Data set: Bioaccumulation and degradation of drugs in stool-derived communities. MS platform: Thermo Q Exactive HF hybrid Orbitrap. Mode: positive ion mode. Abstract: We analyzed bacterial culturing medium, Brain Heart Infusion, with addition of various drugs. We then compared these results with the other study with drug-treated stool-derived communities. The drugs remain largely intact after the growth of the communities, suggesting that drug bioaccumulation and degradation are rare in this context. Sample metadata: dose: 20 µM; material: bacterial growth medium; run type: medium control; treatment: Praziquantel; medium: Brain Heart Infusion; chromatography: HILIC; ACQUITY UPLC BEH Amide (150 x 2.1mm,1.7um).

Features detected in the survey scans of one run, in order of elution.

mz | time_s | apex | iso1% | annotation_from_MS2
144.9821 | 20 | 1.8e8 | 4 |
214.0896 | 20 | 1.3e8 | 10 |
113.9639 | 20 | 3.0e7 | 2 |
114.0915 | 20 | 1.6e7 | - |
103.9559 | 20 | 1.6e7 | - |
121.9663 | 20 | 1.4e7 | - |
118.0864 | 20 | 8.5e6 | - |
139.9633 | 20 | 6.7e6 | - |
123.9645 | 20 | 5.8e6 | - |
287.8889 | 21 | 3.1e7 | 8 |
159.9692 | 21 | 2.3e7 | - |
328.9155 | 21 | 1.9e7 | 10 |
305.8994 | 21 | 1.3e7 | 7 |
102.1280 | 21 | 7.2e6 | - | C6H16N+
182.9852 | 21 | 1.1e8 | 5 |
110.0203 | 21 | 1.3e7 | - |
163.1329 | 21 | 7.6e6 | - |
180.9898 | 21 | 6.8e6 | 7 |
186.9810 | 21 | 6.4e6 | 4 |
139.9879 | 21 | 5.7e6 | 4 |
154.9903 | 21 | 5.1e6 | 5 |
589.3970 | 22 | 1.3e7 | 40 | C33H57N4OS2+
138.9954 | 22 | 9.7e6 | - |
385.2456 | 22 | 5.2e7 | 20 | C19H37N4S2+
110.0203 | 23 | 1.4e7 | - |
569.4061 | 23 | 9.7e6 | 39 |
351.2354 | 23 | 5.4e6 | 21 |
132.1020 | 23 | 1.4e7 | - |
459.2406 | 23 | 6.6e6 | - |
386.2756 | 24 | 5.5e6 | - |
431.2091 | 24 | 5.3e6 | - |
211.0867 | 24 | 4.9e6 | - | C13H11N2O+
144.9822 | 24 | 2.1e7 | - |
390.3216 | 24 | 7.3e6 | - |
199.1126 | 24 | 7.3e6 | - |
432.2383 | 25 | 7.6e7 | 27 |
415.2117 | 25 | 3.5e7 | 24 |
137.1074 | 25 | 2.0e7 | - | C8H13N2+
460.2697 | 25 | 1.2e7 | 28 |
362.2901 | 25 | 6.2e6 | - |
437.1935 | 25 | 4.9e6 | - |
625.3752 | 25 | 5.6e7 | 43 | C19H24N2O2 [2M+H]+
358.2491 | 25 | 4.8e7 | 21 |
335.1731 | 25 | 3.1e7 | 21 |
78.2982 | 25 | 8.5e6 | - |
413.1160 | 25 | 6.2e6 | 23 |
313.1910 | 25 | 1.0e9 | 20 |
123.0919 | 25 | 1.8e7 | 8 | C7H11N2+
98.5124 | 25 | 1.7e7 | - |
203.1180 | 25 | 1.5e7 | 13 |
461.2947 | 25 | 1.3e7 | 28 |
78.2968 | 25 | 1.2e7 | - |
174.0914 | 25 | 5.9e6 | - |
193.1700 | 25 | 5.4e6 | - |
110.0797 | 25 | 5.4e6 | - |
132.0809 | 25 | 5.0e6 | - |
211.1442 | 26 | 9.1e7 | 11 |
121.0684 | 26 | 2.0e7 | 5 | C5H13OS+
328.9154 | 26 | 1.7e7 | 10 |
352.0956 | 26 | 1.4e7 | 17 |
287.8889 | 26 | 8.8e6 | - |
102.1281 | 26 | 8.3e6 | 8 | C6H16N+
111.0919 | 26 | 7.5e6 | 7 |
265.0973 | 26 | 6.9e6 | 12 |
84.0812 | 26 | 6.7e6 | - |
167.1180 | 26 | 6.5e6 | - |
60.0450 | 26 | 6.3e6 | - |
180.1019 | 26 | 4.9e6 | - |
245.1286 | 26 | 7.2e7 | 14 |
197.1286 | 26 | 3.8e7 | 11 |
105.0372 | 26 | 1.1e7 | - |
345.0533 | 26 | 7.3e6 | 16 |
156.1020 | 26 | 9.1e6 | - | C8H14NO2+
144.0478 | 26 | 7.8e6 | 7 |
152.0707 | 27 | 9.8e6 | 8 | C8H10NO2+
338.0799 | 27 | 6.2e6 | 18 |
329.0254 | 27 | 5.5e6 | 10 |
229.1007 | 27 | 2.2e7 | 10 | C10H17N2O2S+
110.0603 | 27 | 1.5e7 | - | C6H8NO+
165.1023 | 27 | 1.2e7 | 10 | C9H13N2O+
153.1023 | 28 | 1.2e7 | 9 | C8H13N2O+
114.0916 | 28 | 4.9e6 | 8 |
144.9822 | 28 | 1.9e7 | - |
142.0863 | 28 | 1.1e7 | 8 |
96.0447 | 28 | 6.8e6 | 6 |
241.1548 | 31 | 1.2e7 | 14 | C12H21N2O3+
110.0203 | 31 | 9.4e6 | - |
202.1439 | 31 | 7.4e6 | 8 | C10H20NO3+
125.0711 | 31 | 5.0e6 | - | C6H9N2O+
98.5123 | 31 | 5.0e6 | - |
196.1697 | 31 | 2.0e7 | - | C12H22NO+
132.1021 | 31 | 1.7e7 | - |
93.0372 | 31 | 1.4e7 | 3 |
74.0969 | 31 | 6.8e6 | - |
96.0448 | 31 | 5.2e6 | - |
139.0867 | 32 | 3.5e7 | 7 | C7H11N2O+
195.1129 | 32 | 1.4e7 | 11 | C10H15N2O2+
227.1391 | 32 | 9.2e6 | 13 | C11H19N2O3+
309.0871 | 32 | 6.3e6 | 18 |
181.0972 | 32 | 5.1e6 | - | C9H13N2O2+
86.0605 | 32 | 2.1e7 | 5 |
430.2009 | 32 | 1.1e7 | 23 | C19H32N3O6S+
118.0865 | 32 | 7.7e6 | - |
114.0552 | 32 | 7.1e6 | 6 | C5H8NO2+
100.0760 | 33 | 1.0e8 | 5 |
261.1235 | 33 | 1.3e7 | 14 | cyclo(tyrosyl-prolyl), C14H16N2O3 [M+H]+
361.0483 | 33 | 4.9e6 | 14 |
219.9726 | 33 | 4.3e7 | 5 |
178.9460 | 33 | 1.4e7 | - |
80.0250 | 34 | 1.3e8 | - |
79.0341 | 34 | 1.7e7 | - |
135.4995 | 34 | 5.6e6 | - |
252.1232 | 34 | 4.9e6 | - | C13H18NO4+
110.0603 | 34 | 3.0e7 | - | C6H8NO+
61.0112 | 34 | 1.7e7 | - |
81.0175 | 35 | 3.0e8 | - |
120.0480 | 35 | 1.2e7 | - |
144.9879 | 35 | 1.9e7 | - |
258.9553 | 35 | 5.7e6 | - |
157.0353 | 36 | 9.1e8 | 4 | C4H13O2S2+
256.9600 | 36 | 6.6e7 | - |
101.0035 | 36 | 5.6e6 | - |
254.9647 | 36 | 5.0e6 | - |
79.0216 | 36 | 5.5e9 | 3 |
80.0211 | 36 | 4.9e7 | 4 |
158.0347 | 36 | 1.5e7 | - |
61.0112 | 37 | 2.5e7 | - |
79.0217 | 37 | 5.5e9 | - |
63.9983 | 37 | 2.9e7 | - |
157.0441 | 38 | 5.5e6 | - |
79.0217 | 38 | 5.2e9 | 0 |
123.0555 | 38 | 9.2e7 | 6 | Nicotinamide, C6H6N2O [M+H]+
183.1129 | 38 | 6.2e6 | - | C9H15N2O2+
80.0250 | 39 | 1.3e8 | - |
110.0604 | 40 | 3.6e7 | 7 | C6H8NO+
261.1235 | 40 | 2.4e7 | 14 | cyclo(tyrosyl-prolyl), C14H16N2O3 [M+H]+
80.0212 | 41 | 2.3e7 | - |
79.0217 | 41 | 2.6e9 | 0 |
218.1388 | 41 | 6.5e6 | 12 | C10H20NO4+
126.0551 | 41 | 1.0e7 | 5 | C6H8NO2+
199.1079 | 41 | 8.4e6 | 8 |
169.0973 | 42 | 6.6e6 | 10 | C8H13N2O2+
167.0816 | 42 | 5.1e6 | 10 | C8H11N2O2+
155.0816 | 43 | 7.3e6 | 9 |
86.0605 | 43 | 3.2e7 | 5 |
146.0813 | 43 | 2.7e7 | 8 |
74.0969 | 43 | 6.8e6 | - |
79.0217 | 44 | 1.3e9 | - |
193.1701 | 44 | 8.6e6 | 13 | C12H21N2+
98.0604 | 45 | 5.5e6 | 7 |
98.0604 | 46 | 6.4e6 | 6 |
169.0761 | 46 | 5.0e6 | - |
182.1289 | 46 | 6.1e6 | - | C9H16N3O+
182.9853 | 47 | 2.6e7 | 5 |
179.1544 | 47 | 1.3e7 | 13 |
314.2075 | 47 | 1.2e7 | 15 | C15H28N3O4+
110.0203 | 47 | 5.3e6 | - |
98.0604 | 47 | 6.5e6 | - |
140.0707 | 48 | 9.7e6 | - | C7H10NO2+
213.1387 | 48 | 8.7e6 | 14 | C14H17N2+
141.9587 | 48 | 8.2e6 | - |
124.0872 | 48 | 6.0e6 | - | C6H10N3+
74.0969 | 48 | 5.7e6 | - |
185.0970 | 48 | 4.9e6 | 9 |
81.0175 | 49 | 9.2e6 | - |
165.1388 | 50 | 2.3e7 | 10 | C10H17N2+
191.1544 | 50 | 9.7e6 | 11 | C12H19N2+
293.1134 | 50 | 8.4e6 | - |
124.0871 | 50 | 6.4e6 | - | C6H10N3+
199.1231 | 51 | 1.1e7 | 12 | C13H15N2+
250.1164 | 51 | 8.1e6 | 11 |
185.0922 | 51 | 7.6e6 | 9 |
157.0973 | 51 | 6.9e6 | 7 | C7H13N2O2+
118.0865 | 51 | 6.1e6 | - |
298.0970 | 52 | 9.1e7 | 11 | 5'-methylthioadenosine, C11H15N5O3S [M+H]+
228.1344 | 52 | 5.8e7 | 11 | C10H18N3O3+
211.1078 | 52 | 1.2e7 | 10 | C10H15N2O3+
151.1231 | 53 | 3.2e7 | 10 | C9H15N2+
213.1235 | 54 | 6.2e6 | 11 | C10H17N2O3+
124.0871 | 54 | 6.6e6 | - | C6H10N3+
185.1074 | 55 | 1.0e7 | 13 | C12H13N2+
243.1341 | 55 | 9.3e6 | 12 | C11H19N2O4+
262.1188 | 55 | 5.8e6 | 18 | C13H16N3O3+
61.0402 | 56 | 5.9e6 | - |
186.0762 | 57 | 6.6e6 | 8 | C8H12NO4+
183.0917 | 57 | 7.2e6 | - |
220.1181 | 58 | 6.7e7 | 9 | C9H18NO5+
88.1125 | 58 | 5.4e6 | - |
242.1001 | 58 | 8.0e6 | 9 |
199.1078 | 60 | 3.6e7 | 9 | C9H15N2O3+
242.1500 | 60 | 6.8e7 | 9 |
264.1321 | 60 | 1.3e7 | 13 |
225.1235 | 60 | 1.3e7 | 12 | C11H17N2O3+
124.0871 | 60 | 7.6e6 | - | C6H10N3+
255.0064 | 60 | 5.1e6 | 8 |
79.0217 | 61 | 5.9e7 | - |
132.1021 | 61 | 2.5e7 | 6 | C6H14NO2+
276.1345 | 61 | 6.9e6 | - | C14H18N3O3+
411.2605 | 61 | 2.3e7 | 22 | C20H35N4O5+
185.0922 | 61 | 1.3e7 | - |
